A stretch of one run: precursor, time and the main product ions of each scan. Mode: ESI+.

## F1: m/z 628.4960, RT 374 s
strong (>30%): 586.478 587.487
medium (5-30%): 610.462 568.255 587.176 349.240 387.170 376.126 588.483 574.244 137.090 272.100 296.085 442.220 441.200 537.178 587.335 136.075

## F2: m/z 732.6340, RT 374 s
strong (>30%): 184.073
medium (5-30%): 498.375 185.078 472.362 470.338 474.373 701.488 475.390 394.288 456.366 236.146 692.440 473.363 265.246 265.082 404.188 210.089 296.126

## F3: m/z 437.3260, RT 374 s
strong (>30%): 405.315 365.283 406.312
medium (5-30%): 399.362 422.432 366.285 281.187 185.092 312.211 187.110 406.336 311.197 241.158 313.215 399.255 273.182 225.125 239.145

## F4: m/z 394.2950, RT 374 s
strong (>30%): 268.182 269.186
medium (5-30%): 339.321 267.175 253.160 173.097 251.179 375.303 379.310 376.316 159.117
weak (<5%): 309.221 121.099 270.193 199.112 171.114

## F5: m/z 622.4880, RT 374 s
strong (>30%): 622.482 213.066
medium (5-30%): 195.055 167.064 214.071 581.322 604.439 168.065
weak (<5%): 596.487 605.474 167.054 604.474 605.446 196.105 538.249 293.117 196.064 180.233

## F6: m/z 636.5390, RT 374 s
strong (>30%): 607.228 593.409 508.199 618.464 620.587 546.153 581.459 184.084 298.300 352.251 295.109 376.310 357.183 340.153

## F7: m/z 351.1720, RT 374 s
strong (>30%): 351.169
medium (5-30%): 336.118 267.106 229.137 335.083 333.169 322.108 308.130 296.170 332.103 319.142 336.164 319.225 254.115 255.117 97.107 312.322

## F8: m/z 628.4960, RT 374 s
strong (>30%): 586.478 587.484
medium (5-30%): 442.202 569.395 611.449 588.475 429.178 611.377 353.154 609.396
weak (<5%): 298.102 514.128 611.276 330.207 590.284 610.435

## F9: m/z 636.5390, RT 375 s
strong (>30%): 611.362 284.132 591.052 135.116 358.176 320.206 604.276 356.212 621.352 357.138 312.146 213.067 405.135 602.587 265.113 572.373 622.436

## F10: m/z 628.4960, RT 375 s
strong (>30%): 586.478 587.485
medium (5-30%): 610.445 349.230 588.491 337.285 260.151 311.119 173.058 190.114 260.054 612.402 353.185 323.138 575.353

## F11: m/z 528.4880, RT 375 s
strong (>30%): 276.268 510.466
medium (5-30%): 511.470 482.471 252.232 277.270 259.241 483.474
weak (<5%): 512.470 253.236 260.247 294.283 490.252 147.117 160.075 278.277 484.481 105.071

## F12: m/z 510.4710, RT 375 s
strong (>30%): 510.466
medium (5-30%): 276.269
weak (<5%): 259.240 482.468 277.271 342.282 160.077 252.233 274.253 469.327 493.330 330.280 188.071

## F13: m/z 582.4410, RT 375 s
strong (>30%): 564.404 565.405 308.165 326.172
medium (5-30%): 309.167 327.182 280.133 281.129
weak (<5%): 566.425 536.352 282.284 157.097 564.286 554.309 447.336

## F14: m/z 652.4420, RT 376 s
strong (>30%): 276.083 377.319
medium (5-30%): 378.325 277.085 251.180 253.192 293.229 621.482 183.114 278.097 652.448 650.506
weak (<5%): 252.182 307.242 98.094 181.101 608.472 308.247

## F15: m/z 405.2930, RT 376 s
strong (>30%): 280.183 247.147 373.286 279.173 281.184 187.109 195.115 387.232
medium (5-30%): 303.207 390.287 181.096 312.159 281.132 378.299 374.298 213.126 263.144

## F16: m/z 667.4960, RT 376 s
strong (>30%): 649.439 650.441
medium (5-30%): 637.345 651.447 621.445 665.546 665.514 605.444 621.414 649.395 353.269 410.300 653.886 106.071 606.436 631.482 292.059 435.238

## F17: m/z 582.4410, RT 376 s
strong (>30%): 564.405 565.408 308.162
medium (5-30%): 326.174 566.405 280.137 563.308 501.156 194.106 300.290 574.865 380.180 309.166 310.171 424.128 540.279 543.196

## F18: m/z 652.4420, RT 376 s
strong (>30%): 276.085 377.321
medium (5-30%): 378.324 277.089 251.180 253.197 293.227
weak (<5%): 252.185 278.097 294.231 621.483 622.478 183.118 199.149 650.509 254.201 307.244 635.432

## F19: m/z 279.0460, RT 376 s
strong (>30%): 201.046
medium (5-30%): 145.112 237.166 197.094 251.176 223.107 249.163 265.156 225.125 202.050 213.161 171.072 188.094 131.088
weak (<5%): 182.103 263.125 157.102 183.075

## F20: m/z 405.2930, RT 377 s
strong (>30%): 280.181 279.173 281.185 373.292 324.151 265.159 249.165 235.146 187.113 387.302 239.144 143.086 155.086 255.175 283.174

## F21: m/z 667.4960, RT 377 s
strong (>30%): 649.441 650.444 637.375 665.535 638.354
medium (5-30%): 637.346 621.449 651.437 377.320 622.448 353.265 634.444 605.439 354.273 621.420 225.058 81.074 392.266

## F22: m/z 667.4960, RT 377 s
strong (>30%): 637.358 649.438 650.433 621.434 638.362
medium (5-30%): 665.540 377.301 410.293 353.263 628.362 292.063 598.364 588.282 409.295 378.446 354.268 485.162 356.122

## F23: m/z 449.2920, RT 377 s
strong (>30%): 411.330
medium (5-30%): 235.095 368.355 151.071 412.323 287.198 149.023 410.345 285.184
weak (<5%): 431.251 369.357 341.247 390.204

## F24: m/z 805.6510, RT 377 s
strong (>30%): 623.500 621.483 622.486 747.485 745.476 746.480
medium (5-30%): 624.507 601.515 748.512 599.502 600.509 624.484 748.474 146.987
weak (<5%): 602.518 787.515 146.976 749.493

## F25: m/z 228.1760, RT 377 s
strong (>30%): 188.060 167.067 209.136 173.108 187.041 212.112 186.804 216.079 185.095 143.070 162.046
medium (5-30%): 129.076 214.159 202.125 185.074 143.089 213.073

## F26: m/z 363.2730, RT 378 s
strong (>30%): 238.168 237.162 213.164
medium (5-30%): 239.186 211.147 251.177 240.183 307.119 293.225 349.143 239.147 244.095 347.142 282.177 283.243

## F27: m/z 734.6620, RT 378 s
strong (>30%): 474.375 472.360 478.358 473.367 456.365 475.377
medium (5-30%): 496.354 498.369 236.149 184.074 692.190 378.309 276.269 471.339 597.471 732.564 454.353 471.362

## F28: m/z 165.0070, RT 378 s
strong (>30%): 127.054 153.068 124.956 152.059 124.998 137.094 141.059 131.078 123.116
medium (5-30%): 139.058 109.043 163.060 148.066 126.046 140.049 154.079 118.061

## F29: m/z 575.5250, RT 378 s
strong (>30%): 322.274 81.070 546.380 561.314 109.099 105.069 546.411 298.142
medium (5-30%): 300.127 337.341 378.779 297.093 160.074

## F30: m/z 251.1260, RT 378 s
strong (>30%): 195.120 209.132 237.164 171.116 183.120 157.099
medium (5-30%): 223.145 197.128 209.108 237.143 197.140 235.149 226.145 173.134 194.107 196.123 208.123 129.072

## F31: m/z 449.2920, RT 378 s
strong (>30%): 411.324 411.343 235.093
medium (5-30%): 410.334 149.023 368.351 155.086 405.163 383.135 303.195 321.164 395.166 256.178 421.353 432.196

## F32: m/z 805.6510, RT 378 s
strong (>30%): 623.500 621.483 622.489 747.495 624.505 745.481
medium (5-30%): 748.493 601.517 746.478 600.509 599.502 146.983 625.505 764.517
weak (<5%): 774.579 465.228 747.722 602.525

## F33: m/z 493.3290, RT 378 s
strong (>30%): 493.329
weak (<5%): 451.313 218.090 201.068 213.083 450.314 478.351 476.360 479.302 211.086 239.117 355.124 451.284

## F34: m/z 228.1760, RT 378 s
strong (>30%): 186.094 217.103 159.042 175.114 187.104 216.088 199.109 215.088 145.102 183.040 171.115 160.091 168.085 185.093 187.044 135.083 199.151 212.155

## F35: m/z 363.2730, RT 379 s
strong (>30%): 238.170 237.162 239.173
medium (5-30%): 213.158 223.145 119.087 348.282 334.153 199.149 283.246 298.104 334.178 171.116 344.258 215.180

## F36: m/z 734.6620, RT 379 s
strong (>30%): 472.364 474.373 496.364 474.400 693.437 499.382
medium (5-30%): 184.076 478.364 236.147 498.385 480.376 498.366 619.310 702.532 189.162 454.358 335.189 497.375

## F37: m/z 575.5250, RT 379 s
strong (>30%): 322.271 95.089 545.121 263.234
medium (5-30%): 160.073 251.111 449.244 418.322 151.147 546.384 529.367

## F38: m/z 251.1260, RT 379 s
strong (>30%): 195.117 209.133 237.170 210.134 237.157 181.102 196.119 183.114 157.099
medium (5-30%): 197.133 212.110 170.111 238.172 195.105 235.145 171.119 207.092 236.151

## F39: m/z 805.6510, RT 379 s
strong (>30%): 623.497 621.486 747.489 622.487 745.474
medium (5-30%): 624.503 746.477 599.503 748.497 601.521 146.979 600.500 706.531 602.528
weak (<5%): 465.240 524.313 750.416 498.379

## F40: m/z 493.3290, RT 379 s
strong (>30%): 493.329
weak (<5%): 340.323 451.323 451.301 297.107 465.274 452.322 469.211 283.260 398.718 218.092 478.344 447.216 415.155 382.157 433.254

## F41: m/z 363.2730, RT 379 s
strong (>30%): 237.164 238.170 239.176 213.158
medium (5-30%): 324.208 320.113 271.214 347.150 199.146 105.072 157.097 238.092 284.083 347.172

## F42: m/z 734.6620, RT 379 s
strong (>30%): 474.366 475.376 474.384 472.357 702.510 236.147 703.501 478.344 732.564 380.328 471.351 452.346 498.376 481.363 184.078 688.455 676.443 675.435

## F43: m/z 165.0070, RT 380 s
strong (>30%): 153.071 127.053 152.064 145.063 153.060
medium (5-30%): 153.050 129.070 140.049 149.066 103.055

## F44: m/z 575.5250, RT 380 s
strong (>30%): 322.275 261.129
medium (5-30%): 133.094 239.235 545.315 160.067 266.100 550.356 193.076 498.202 246.121 551.419 263.230 545.282 119.086 251.093

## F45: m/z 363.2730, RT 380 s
strong (>30%): 237.164 238.165 239.180 363.271
medium (5-30%): 318.276 281.150 321.153 283.151 306.142 159.116 183.121 346.138 347.147 209.127 348.116

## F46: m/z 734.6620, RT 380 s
strong (>30%): 474.376 478.350 472.370 472.354 236.155 498.373 497.348 675.441 456.361
medium (5-30%): 114.060 393.284 136.076 496.338 274.093 427.152 454.345 301.135 707.499

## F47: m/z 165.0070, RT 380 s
strong (>30%): 127.056 153.067 152.062
medium (5-30%): 152.052 140.060

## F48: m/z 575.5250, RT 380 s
strong (>30%): 322.278 544.312 561.237 526.267 255.122 540.343 237.106 243.165 294.100 245.237 546.395 95.085 266.114 544.276 67.051 560.511 417.248 560.235

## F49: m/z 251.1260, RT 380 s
strong (>30%): 209.135 197.128 195.112 195.122 237.164 209.124 235.151 183.115 169.104 224.152 155.090 223.151 181.103
medium (5-30%): 237.150 210.139 211.111 197.095 211.149

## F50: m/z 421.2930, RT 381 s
strong (>30%): 267.174 393.279 297.184 265.160 389.285 390.289 264.147 247.145 263.144 323.239 268.182 298.189 213.125 207.118 394.288 296.175 69.070 209.132

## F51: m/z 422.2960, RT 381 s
strong (>30%): 267.173 393.275 265.158 268.178 389.285 247.149 391.297 297.187
medium (5-30%): 394.287 261.161 249.161 390.291 323.238 296.178 408.425 264.149 209.134 245.134

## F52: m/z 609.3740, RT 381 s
strong (>30%): 377.320 591.421
medium (5-30%): 436.384 592.443 569.330 553.335 458.343 592.581 434.341 595.371 592.551 593.366 568.289 378.319 421.232 208.138 429.258 578.163

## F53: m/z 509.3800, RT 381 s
strong (>30%): 276.269 174.054 467.306 465.186 467.449 490.364 493.357 297.209 504.014 480.179 491.335 461.359 449.313 469.307 271.131
medium (5-30%): 477.359 277.273

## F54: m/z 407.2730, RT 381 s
strong (>30%): 265.162 283.171 157.099 123.087 338.189 255.175 285.179 211.145 247.150 379.256 379.270 282.157

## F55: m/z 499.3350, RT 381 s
strong (>30%): 443.270 444.275
medium (5-30%): 499.338 387.208 236.151 160.075 480.364 482.384 481.371 445.277 161.080 191.081 388.211
weak (<5%): 483.368 481.341 237.144 264.270 175.062

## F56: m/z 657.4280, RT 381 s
strong (>30%): 282.096 657.420 263.057 265.070
medium (5-30%): 249.076 394.318 599.201 253.192 616.470 480.238 375.297 269.187 249.162 530.229 599.460 133.059 283.100 519.201

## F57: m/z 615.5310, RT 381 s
strong (>30%): 597.486 337.270 240.066 542.467 199.149 523.445 599.504 289.218 261.211 109.103 91.055 401.371 149.133 533.338 524.452 131.087 598.493 206.065

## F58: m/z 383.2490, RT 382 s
strong (>30%): 339.322 365.219 340.328
medium (5-30%): 246.109 280.071 300.066 342.102 343.068 282.085 345.242 254.867 262.134

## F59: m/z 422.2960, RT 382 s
strong (>30%): 267.174 265.157 268.179 323.238 389.284 297.186 298.192 393.287 296.177 393.265 391.297 266.159 279.175
medium (5-30%): 237.126 390.289 207.114 247.147 261.158

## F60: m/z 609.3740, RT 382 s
strong (>30%): 574.417 234.071 368.207 569.316 583.369 466.365 95.083 462.193 377.337 377.318
medium (5-30%): 574.444 434.311 592.422 117.073 582.345 235.160 594.449 532.266

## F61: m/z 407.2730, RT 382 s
strong (>30%): 283.165 265.162 281.155 389.268 227.140 323.235 250.163 379.257 209.129 181.104 285.185 389.290 249.149 169.095

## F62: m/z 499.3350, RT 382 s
strong (>30%): 443.269 444.275
medium (5-30%): 160.076 236.149 176.070 387.206 191.081 480.363 175.063 481.364 482.385 331.146 483.355 158.065 174.059 175.087 264.266 388.192

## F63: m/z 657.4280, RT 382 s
strong (>30%): 282.095 628.454 642.380 394.324 639.363 533.247 265.075 251.179
medium (5-30%): 281.091 642.457 263.051 642.491 610.437 574.424 599.422 160.083 190.057 375.249

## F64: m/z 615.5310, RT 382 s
strong (>30%): 597.477 598.472 599.505 339.283 153.139 525.480 334.244 507.476 261.224 335.224 473.380 349.257 545.413 553.434 274.147 337.265 519.404 524.451

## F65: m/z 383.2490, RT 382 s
strong (>30%): 339.324
medium (5-30%): 327.248 81.074 343.085 331.136 321.022 103.039 189.141 314.095 328.114 343.285 246.123

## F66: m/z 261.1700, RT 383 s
strong (>30%): 245.138 133.002 246.134 219.061 242.174 81.068 247.147 178.074 221.135 122.002 246.092 249.107 185.129
medium (5-30%): 201.094 204.094 135.116 133.100 206.241

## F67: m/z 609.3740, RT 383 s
strong (>30%): 594.460 574.428 377.319 581.357 330.206 372.215 594.435 342.205 255.176 288.089 553.333
medium (5-30%): 127.058 562.424 125.158 592.431 592.569 157.102 252.181

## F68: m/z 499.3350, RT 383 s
strong (>30%): 443.271 444.277 499.339
medium (5-30%): 480.363 236.150 387.208 482.384 483.363 174.053 191.080 176.069 481.371 160.075 175.060 237.154 388.210 331.144 417.171

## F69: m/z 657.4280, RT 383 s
strong (>30%): 628.458 642.475 610.449 282.093 592.440 265.073
medium (5-30%): 263.077 606.453 574.432 249.073 301.283 264.064 394.317 263.057 515.239 624.450 249.163 251.183

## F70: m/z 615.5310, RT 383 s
strong (>30%): 615.525 598.497 599.508 337.273 597.503 261.221
medium (5-30%): 523.452 541.457 135.116 133.099 335.226 524.444 597.472 473.364 253.198 95.086 336.254 525.471

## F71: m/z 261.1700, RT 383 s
strong (>30%): 243.212 188.112 105.075 135.114 133.003 220.124 155.065 175.153 174.087 222.117 173.133 230.141 192.090 247.105 222.096 233.137 215.106 195.145

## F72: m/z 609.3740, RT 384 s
strong (>30%): 594.448 377.317
medium (5-30%): 330.197 372.211 601.970 546.406 252.142 424.313 86.095 231.104 312.192 496.264 593.430 595.453 488.243 114.119 221.134 591.392

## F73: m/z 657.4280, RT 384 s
strong (>30%): 628.449 642.472 282.095 592.435 610.448
medium (5-30%): 574.415 263.057 640.440 205.037 657.427 492.248 578.382 655.555 402.225 393.317 626.358 159.091 606.446

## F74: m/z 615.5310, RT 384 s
strong (>30%): 487.381 335.219 339.295 371.288 261.234 135.119 597.476 599.505 327.277 275.234 501.379 532.406 93.066 336.265 336.187 598.383 463.287 598.485

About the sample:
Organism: Lecanicillium psalliotae
Acquired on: Xevo TQ MS
Sample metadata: medium: coffee; strain: H35
Study: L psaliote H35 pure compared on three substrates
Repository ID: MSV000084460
